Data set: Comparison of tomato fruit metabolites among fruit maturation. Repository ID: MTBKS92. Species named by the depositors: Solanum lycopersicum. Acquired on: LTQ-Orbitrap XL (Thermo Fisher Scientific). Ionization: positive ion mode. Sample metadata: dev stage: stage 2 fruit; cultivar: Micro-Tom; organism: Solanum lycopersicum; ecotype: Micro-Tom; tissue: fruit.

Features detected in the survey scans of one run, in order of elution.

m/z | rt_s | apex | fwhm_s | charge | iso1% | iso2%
436.754 | 1522 | 5.0e6 | 19 | 2 | 48 | -
517.780 | 1522 | 4.4e6 | 19 | 2 | 54 | -
115.062 | 1522 | 3.9e6 | 8 | - | - | -
370.733 | 1522 | 2.5e6 | 20 | 2 | 39 | -
451.759 | 1522 | 2.4e6 | 18 | 2 | 44 | -
690.038 | 1522 | 2.3e6 | 10 | 3 | 93 | -
487.166 | 1522 | 2.0e6 | 19 | 1 | 19 | 4
619.208 | 1522 | 2.0e6 | 19 | 1 | 26 | 7
710.447 | 1522 | 1.2e6 | 19 | 1 | 40 | 11
115.174 | 1522 | 1.2e6 | 19 | - | - | -
289.706 | 1522 | 9.1e5 | 19 | 2 | 38 | -
695.714 | 1522 | 7.9e5 | 8 | 3 | 123 | -
144.601 | 1522 | 5.7e5 | 19 | - | - | -
579.433 | 1522 | 4.3e5 | 4 | - | - | -
474.182 | 1522 | 4.2e5 | 19 | 1 | 16 | -
540.309 | 1522 | 4.0e5 | 29 | 2 | 53 | -
145.050 | 1524 | 1.1e6 | 5 | - | - | -
127.039 | 1524 | 6.3e5 | 23 | 1 | 9 | -
1067.573 | 1526 | 4.0e6 | 19 | 1 | 84 | 14
1059.056 | 1526 | 1.7e6 | 17 | 2 | 115 | -
1050.051 | 1526 | 1.2e6 | 14 | 2 | 123 | -
1066.050 | 1526 | 1.1e6 | 11 | 1 | 27 | -
1034.491 | 1526 | 4.2e5 | 8 | - | - | -
579.390 | 1528 | 2.0e6 | 13 | 1 | 39 | 7
578.390 | 1528 | 1.5e6 | 8 | - | - | -
578.423 | 1528 | 1.5e6 | 17 | 1 | 34 | -
1034.516 | 1528 | 8.4e5 | 19 | - | - | -
526.281 | 1528 | 6.9e5 | 8 | - | - | -
1065.547 | 1530 | 2.8e7 | 12 | 1 | 58 | 13
1068.071 | 1530 | 5.9e6 | 18 | 1 | 27 | -
1074.061 | 1530 | 2.4e6 | 12 | 2 | 94 | -
118.395 | 1530 | 1.8e6 | 12 | 1 | 6 | -
118.506 | 1530 | 1.0e6 | 11 | - | - | -
903.498 | 1530 | 8.1e5 | 7 | 1 | 46 | 14
1082.575 | 1530 | 6.4e5 | 11 | 1 | 44 | 26
578.454 | 1530 | 3.9e5 | 8 | 1 | 41 | -
114.951 | 1531 | 5.0e6 | 14 | - | - | -
741.442 | 1531 | 3.0e6 | 17 | 1 | 45 | 10
1101.087 | 1531 | 2.1e6 | 18 | 2 | 156 | -
578.439 | 1531 | 6.3e5 | 20 | 1 | 30 | -
578.367 | 1531 | 5.3e5 | 9 | - | - | -
578.449 | 1531 | 4.4e5 | 20 | 1 | 43 | -
1100.585 | 1532 | 5.4e6 | 20 | 1 | 62 | 16
903.514 | 1537 | 1.0e6 | 12 | 1 | 26 | -
636.411 | 1546 | 9.5e5 | 11 | 1 | 36 | 6
555.296 | 1546 | 6.0e5 | 11 | 2 | 54 | -
1004.542 | 1571 | 1.4e6 | 10 | 1 | 51 | 18
511.288 | 1571 | 6.2e5 | 10 | 2 | 46 | -
903.495 | 1574 | 2.2e6 | 11 | 1 | 48 | 14
102.091 | 1582 | 4.8e5 | 46 | - | - | -
696.192 | 1592 | 1.8e6 | 11 | 1 | 35 | 9
679.166 | 1592 | 4.4e5 | 11 | 1 | 40 | 8
1181.595 | 1616 | 6.4e5 | 11 | 1 | 57 | 20
102.091 | 1624 | 4.5e5 | 22 | - | - | -
807.345 | 1626 | 3.6e5 | 10 | 1 | 43 | 11
1048.568 | 1635 | 1.0e6 | 12 | 1 | 57 | 19
533.301 | 1635 | 8.6e5 | 12 | 2 | 56 | -
592.421 | 1635 | 8.3e5 | 12 | 1 | 36 | 6
102.091 | 1642 | 4.1e5 | 17 | - | - | -
102.091 | 1660 | 4.5e5 | 19 | - | - | -
102.091 | 1679 | 4.1e5 | 37 | - | - | -
153.018 | 1681 | 4.4e5 | 8 | - | - | -
273.089 | 1685 | 4.9e5 | 12 | 1 | 15 | -
273.075 | 1688 | 8.4e7 | 19 | 1 | 16 | 1
569.102 | 1688 | 1.4e6 | 22 | 1 | 33 | 5
368.021 | 1689 | 7.6e5 | 24 | 1 | 18 | 10
153.018 | 1689 | 6.9e5 | 14 | 1 | 8 | -
147.044 | 1689 | 4.0e5 | 17 | 1 | 10 | -
598.056 | 1692 | 6.2e5 | 24 | - | - | -
102.091 | 1727 | 4.4e5 | 18 | - | - | -
303.086 | 1732 | 5.0e5 | 16 | 1 | 17 | -
102.091 | 1763 | 4.4e5 | 25 | - | - | -
102.091 | 1779 | 4.2e5 | 11 | - | - | -
102.091 | 1803 | 4.3e5 | 27 | - | - | -
102.091 | 1816 | 4.1e5 | 43 | - | - | -
249.206 | 1865 | 5.3e5 | 29 | 1 | 14 | -
376.038 | 1892 | 1.8e6 | 4291 | 1 | 17 | 97
121.499 | 1894 | 4.3e5 | 6 | - | - | -
380.032 | 1895 | 5.8e5 | 2857 | 1 | 19 | -
1093.237 | 1897 | 9.6e6 | 15 | 2 | 68 | -
121.499 | 1897 | 6.1e5 | 12 | - | - | -
1092.986 | 1898 | 7.3e6 | 15 | 2 | 121 | -
1092.736 | 1898 | 3.2e6 | 15 | - | - | -
121.443 | 1898 | 5.1e5 | 12 | - | - | -
102.091 | 1898 | 4.5e5 | 49 | - | - | -
121.527 | 1898 | 4.4e5 | 15 | - | - | -
121.471 | 1901 | 6.7e5 | 12 | - | - | -
810.415 | 1918 | 7.8e5 | 2657 | - | - | -
1107.492 | 1918 | 6.0e5 | 13 | 2 | 74 | -
1107.242 | 1918 | 5.1e5 | 13 | 2 | 117 | -
102.091 | 1921 | 3.9e5 | 10 | - | - | -
102.091 | 1949 | 4.4e5 | 19 | - | - | -
810.916 | 1951 | 6.7e5 | 2656 | - | - | -
102.091 | 1954 | 4.7e5 | 9 | 1 | 7 | -
102.091 | 1967 | 4.1e5 | 7 | - | - | -
228.196 | 1979 | 6.6e5 | 37 | 1 | 12 | -
577.373 | 1997 | 9.8e5 | 13 | 1 | 40 | 7
102.091 | 2016 | 4.1e5 | 6 | - | - | -
102.091 | 2020 | 4.0e5 | 22 | - | - | -
102.091 | 2052 | 4.0e5 | 63 | - | - | -
253.086 | 2094 | 2.1e6 | 19 | 1 | 17 | 1
102.091 | 2096 | 3.8e5 | 22 | - | - | -
102.091 | 2160 | 3.7e5 | 20 | - | - | -
235.180 | 2192 | 3.3e6 | 714 | - | - | -
102.091 | 2331 | 3.7e5 | 28 | - | - | -
316.285 | 2344 | 5.6e5 | 17 | 1 | 19 | 2
102.091 | 2354 | 3.7e5 | 20 | - | - | -
235.180 | 2387 | 3.3e6 | 167 | - | - | -
102.091 | 2397 | 3.6e5 | 29 | - | - | -
654.333 | 2417 | 1.1e6 | 16 | 1 | 31 | 6
288.253 | 2446 | 4.8e5 | 21 | 1 | 18 | -
318.300 | 2456 | 1.1e6 | 18 | 1 | 20 | 1
102.091 | 2465 | 3.9e5 | 31 | - | - | -
607.265 | 2769 | 3.6e5 | 1713 | - | - | -
236.184 | 2864 | 5.3e5 | 2718 | - | - | -
316.285 | 2873 | 5.7e5 | 23 | 1 | 21 | 2
468.389 | 3217 | 3.9e5 | 29 | 1 | 24 | -
254.248 | 3264 | 6.0e5 | 22 | 1 | 17 | 1
344.316 | 3294 | 4.1e5 | 26 | 1 | 22 | 2
702.536 | 3384 | 5.4e5 | 36 | - | - | -
658.510 | 3390 | 8.2e5 | 37 | 1 | 37 | 7
614.484 | 3399 | 1.0e6 | 39 | 1 | 34 | 7
570.457 | 3411 | 1.3e6 | 37 | 1 | 32 | 5
526.431 | 3423 | 1.3e6 | 37 | 1 | 29 | 4
482.405 | 3434 | 1.2e6 | 37 | 1 | 28 | 3
438.379 | 3444 | 1.0e6 | 39 | 1 | 24 | 2
394.353 | 3458 | 5.0e5 | 38 | 1 | 24 | 2
377.326 | 3458 | 3.9e5 | 38 | 1 | 26 | 2
256.263 | 3578 | 4.6e5 | 23 | 1 | 19 | 1
716.552 | 3579 | 4.1e5 | 46 | 1 | 40 | 10
352.321 | 3589 | 5.6e5 | 26 | 1 | 24 | -
672.525 | 3594 | 6.6e5 | 47 | 1 | 36 | 8
584.473 | 3611 | 9.9e5 | 49 | - | - | -
628.499 | 3611 | 8.1e5 | 48 | - | - | -
540.447 | 3632 | 1.1e6 | 47 | 1 | 31 | -
496.421 | 3645 | 1.0e6 | 47 | - | - | -
452.394 | 3662 | 8.5e5 | 50 | 1 | 28 | 3
408.368 | 3677 | 4.6e5 | 51 | 1 | 24 | -
282.279 | 3689 | 3.4e6 | 22 | 1 | 19 | 2
637.305 | 3998 | 1.4e6 | 20 | 1 | 36 | 7
654.332 | 3998 | 9.9e5 | 20 | 1 | 37 | 7
236.184 | 4302 | 3.8e5 | 596 | - | - | -
338.342 | 4461 | 9.9e5 | 23 | 1 | 22 | 3
139.988 | 5874 | 2.3e6 | 6 | 1 | 5 | 4
186.981 | 5874 | 6.9e5 | 6 | - | - | -
140.996 | 5874 | 5.4e5 | 6 | 1 | 3 | 38
167.013 | 5874 | 4.4e5 | 7 | - | - | -
163.991 | 5874 | 4.4e5 | 6 | 1 | 5 | 55
287.889 | 5876 | 4.6e5 | 9 | 1 | 17 | 87
138.995 | 5876 | 3.7e5 | 12 | 1 | 5 | 29
182.985 | 5877 | 1.6e6 | 14 | 1 | 6 | -
141.959 | 5877 | 1.3e6 | 6 | - | - | -
132.004 | 5877 | 4.3e5 | 6 | - | - | -
158.003 | 5878 | 6.7e5 | 5 | - | - | -
154.990 | 5880 | 6.1e5 | 20 | 1 | 5 | 2
113.964 | 5880 | 5.6e5 | 25 | 1 | 2 | -
132.004 | 5887 | 4.8e5 | 13 | - | - | -
141.959 | 5888 | 1.1e6 | 40 | - | - | -
141.959 | 5892 | 1.1e6 | 8 | - | - | -
158.003 | 5892 | 9.3e5 | 15 | 1 | 5 | 1
132.004 | 5893 | 5.2e5 | 14 | - | - | -
154.990 | 5893 | 4.6e5 | 12 | - | - | -
158.003 | 5900 | 9.3e5 | 16 | - | - | -
113.964 | 5902 | 4.2e5 | 14 | - | - | -
201.008 | 5918 | 8.2e5 | 54 | - | - | -
141.959 | 5921 | 1.1e6 | 11 | - | - | -
158.003 | 5937 | 7.4e5 | 27 | - | - | -
102.091 | 5979 | 4.4e5 | 14 | - | - | -
